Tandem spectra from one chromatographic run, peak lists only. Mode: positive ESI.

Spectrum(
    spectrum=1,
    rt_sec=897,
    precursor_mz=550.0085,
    Mz=np.array([74.9373, 90.9467, 92.9418, 115.9583, 131.9778, 133.9715, 140.1423, 151.9810, 175.9845, 346.2210, 380.8621, 426.2643, 439.9534, 453.9403, 481.7733, 506.4409, 509.1171, 516.9978, 523.9115, 525.9886, 526.9924, 527.4902, 527.9965, 533.0675, 537.5037, 538.4256, 538.5002, 539.0013, 539.5020, 539.9963, 540.5044, 541.8665, 545.9138, 545.9744, 548.5046, 550.0107]),
    relInt=np.array([4, 10, 4, 33, 6, 29, 5, 5, 4, 4, 4, 4, 4, 5, 4, 4, 3, 4, 3, 11, 88, 29, 10, 6, 16, 4, 100, 34, 18, 5, 4, 4, 3, 5, 4, 7])
)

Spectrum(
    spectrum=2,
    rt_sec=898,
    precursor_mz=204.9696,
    Mz=np.array([84.9594, 86.0122, 89.9612, 95.9742, 102.9709, 113.9624, 114.9683, 115.9785, 117.9337, 118.9419, 124.9713, 129.9565, 131.9731, 134.0154, 135.9401, 135.9860, 136.9538, 137.9703, 143.9681, 143.9970, 146.9620, 147.9798, 149.9823, 158.9853, 159.9674, 162.0031, 163.9407, 163.9615, 164.0065, 169.9610, 177.9773, 180.9820, 181.9545, 184.9696, 186.9522, 198.9901]),
    relInt=np.array([100, 10, 19, 10, 21, 31, 11, 37, 10, 13, 17, 12, 30, 15, 10, 31, 10, 13, 12, 34, 22, 14, 17, 73, 10, 18, 35, 12, 12, 13, 24, 60, 54, 12, 19, 16])
)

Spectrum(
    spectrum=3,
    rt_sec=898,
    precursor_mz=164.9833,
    Mz=np.array([80.9439, 83.0596, 84.9380, 84.9599, 97.9665, 98.9544, 102.9701, 112.9548, 113.9614, 117.9651, 118.9649, 119.9794, 120.0820, 120.9768, 122.9741, 125.0952, 125.9673, 125.9897, 126.0437, 127.9622, 128.9496, 129.9689, 131.9730, 133.9899, 135.9698, 137.0650, 138.9870, 140.9803, 141.9582, 142.9736, 144.9866, 146.0302, 146.9565, 162.0067, 163.0757, 163.1486]),
    relInt=np.array([5, 4, 5, 100, 7, 4, 23, 4, 11, 8, 9, 7, 8, 4, 4, 7, 5, 12, 5, 5, 4, 4, 12, 4, 4, 6, 4, 12, 17, 11, 4, 7, 8, 15, 5, 4])
)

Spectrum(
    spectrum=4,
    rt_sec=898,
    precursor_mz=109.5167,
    Mz=np.array([77.9985, 86.0063, 87.0038, 88.0033, 90.9473, 95.0118, 96.0092, 97.0098, 99.0127, 99.9475, 105.0140]),
    relInt=np.array([5, 4, 100, 4, 4, 4, 60, 3, 4, 10, 3])
)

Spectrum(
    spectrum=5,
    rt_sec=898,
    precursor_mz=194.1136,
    Mz=np.array([89.0598, 89.9647, 92.9413, 102.9447, 103.9578, 108.9562, 111.9856, 123.9442, 128.9699, 129.9519, 135.0471, 142.9785, 143.9274, 146.9756, 148.9895, 150.0124, 150.9369, 150.9563, 152.9392, 152.9789, 160.9125, 160.9487, 162.9681, 164.9831, 168.9440, 170.0643, 170.9111, 170.9366, 170.9765, 178.9505, 182.0444, 182.9424, 184.9887, 185.0891, 186.0036, 189.9937]),
    relInt=np.array([7, 10, 6, 6, 7, 6, 5, 10, 7, 6, 11, 6, 8, 8, 22, 6, 10, 8, 9, 9, 7, 6, 16, 100, 7, 8, 8, 6, 15, 6, 10, 6, 6, 6, 6, 10])
)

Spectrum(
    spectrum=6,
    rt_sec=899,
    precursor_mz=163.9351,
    Mz=np.array([81.9358, 84.9597, 91.0507, 99.9490, 102.9707, 113.9581, 114.9687, 115.9628, 115.9791, 116.0510, 116.9631, 117.8767, 117.9635, 120.9804, 124.0875, 125.9859, 133.9741, 134.9592, 136.9421, 139.9816, 141.9563, 143.9530, 143.9910, 144.0037, 146.9610, 149.0775, 151.9536, 152.9485, 159.9714, 160.9536, 162.1103]),
    relInt=np.array([8, 100, 17, 11, 20, 19, 24, 9, 8, 9, 11, 8, 13, 8, 14, 19, 7, 9, 12, 22, 19, 9, 14, 20, 8, 10, 12, 8, 11, 10, 12])
)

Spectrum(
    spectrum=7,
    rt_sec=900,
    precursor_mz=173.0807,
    Mz=np.array([83.9444, 84.9640, 86.9433, 90.9028, 92.8973, 98.9794, 104.0095, 107.9479, 109.9917, 111.9820, 114.9461, 117.9783, 122.0202, 123.0170, 125.0010, 129.9742, 130.0466, 130.9032, 130.9919, 131.9268, 132.0051, 132.9597, 142.9662, 148.0156, 148.9785, 149.9054, 149.9389, 150.9648, 151.9362, 155.9751, 159.9651, 164.9893, 167.9497, 168.9236, 171.0616, 173.0773]),
    relInt=np.array([17, 13, 13, 32, 10, 13, 16, 10, 12, 11, 12, 10, 18, 10, 10, 10, 11, 10, 10, 19, 16, 12, 12, 16, 22, 11, 31, 15, 20, 37, 24, 11, 16, 17, 14, 100])
)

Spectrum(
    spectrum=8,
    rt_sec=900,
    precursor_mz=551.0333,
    Mz=np.array([91.0037, 92.9466, 110.9524, 113.9645, 115.9602, 133.9707, 151.9824, 175.9868, 183.9529, 184.9517, 215.9692, 245.9360, 247.9305, 248.9134, 250.9144, 269.9470, 299.9247, 321.9278, 339.9413, 341.9316, 358.9236, 453.1273, 454.9370, 470.9875, 480.9708, 525.9680, 525.9988, 526.4890, 526.9106, 526.9944, 527.4887, 527.9948, 528.4973, 528.9929, 529.4962, 538.4964]),
    relInt=np.array([4, 8, 4, 5, 27, 14, 6, 4, 6, 4, 4, 5, 16, 5, 5, 4, 9, 6, 6, 4, 4, 5, 4, 4, 5, 5, 6, 6, 5, 100, 17, 9, 4, 6, 6, 6])
)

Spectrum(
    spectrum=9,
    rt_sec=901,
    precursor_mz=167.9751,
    Mz=np.array([84.9585, 85.9425, 90.9463, 93.0724, 98.9554, 99.9539, 100.9416, 102.9465, 102.9706, 107.9208, 108.9567, 113.9590, 116.9448, 120.9785, 121.9661, 125.9874, 126.9717, 131.9750, 136.9516, 141.9592, 143.9943, 144.9645, 146.0793, 148.0207, 149.0108, 149.0565, 150.1140, 150.9362, 151.0561, 152.9740, 155.9303, 159.9390, 162.0043, 163.9667, 166.0919]),
    relInt=np.array([100, 5, 5, 6, 4, 2, 2, 4, 28, 5, 4, 4, 5, 5, 4, 11, 7, 8, 9, 7, 8, 9, 3, 4, 3, 4, 6, 4, 4, 4, 4, 4, 12, 3, 8])
)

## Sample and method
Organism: Mus musculus
Mass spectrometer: maXis
Health: autism spectrum disorder model
Data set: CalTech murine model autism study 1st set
